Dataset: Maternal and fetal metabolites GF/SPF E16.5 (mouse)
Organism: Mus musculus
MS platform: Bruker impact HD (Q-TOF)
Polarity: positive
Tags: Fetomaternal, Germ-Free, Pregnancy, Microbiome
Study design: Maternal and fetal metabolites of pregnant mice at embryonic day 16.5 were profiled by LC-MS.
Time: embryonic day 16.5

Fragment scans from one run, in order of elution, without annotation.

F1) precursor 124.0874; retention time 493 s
strong (>30%): 123.0563 124.0879
medium (5-30%): 124.0618
weak (<5%): 123.9660 124.0356

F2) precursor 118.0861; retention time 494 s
strong (>30%): 118.0840
medium (5-30%): 104.9403 106.0143
weak (<5%): 76.9328 94.9418

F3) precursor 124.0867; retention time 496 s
strong (>30%): 124.0875
medium (5-30%): 115.9644

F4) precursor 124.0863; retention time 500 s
strong (>30%): 123.0556 124.0861
medium (5-30%): 123.1016 123.9619 124.0608
weak (<5%): 124.0332

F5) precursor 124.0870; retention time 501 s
strong (>30%): 124.0882
medium (5-30%): 84.0538 115.9636 116.9732 121.0071

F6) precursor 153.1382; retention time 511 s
strong (>30%): 153.1386
medium (5-30%): 133.0307

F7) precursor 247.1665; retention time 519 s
strong (>30%): 124.0877
medium (5-30%): 97.1014 184.8853 184.9899 187.1239 190.1546 203.1410 205.9152 207.0024 212.1428 221.1476 222.8594 224.9879 234.9376 236.1732 247.1644
weak (<5%): 207.9875

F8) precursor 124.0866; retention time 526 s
strong (>30%): 123.0563 124.0865
medium (5-30%): 123.0929 124.0371
weak (<5%): 123.9638

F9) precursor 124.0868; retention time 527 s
strong (>30%): 124.0877
medium (5-30%): 84.9588

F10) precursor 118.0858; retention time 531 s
strong (>30%): 118.0871
medium (5-30%): 117.7776 117.9630 118.0651

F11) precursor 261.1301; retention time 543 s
strong (>30%): 261.1304
medium (5-30%): 139.1164 201.0173 201.1234 206.1107 214.0800

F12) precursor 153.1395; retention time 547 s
strong (>30%): 153.1397
medium (5-30%): 112.0865 133.9286 135.9342
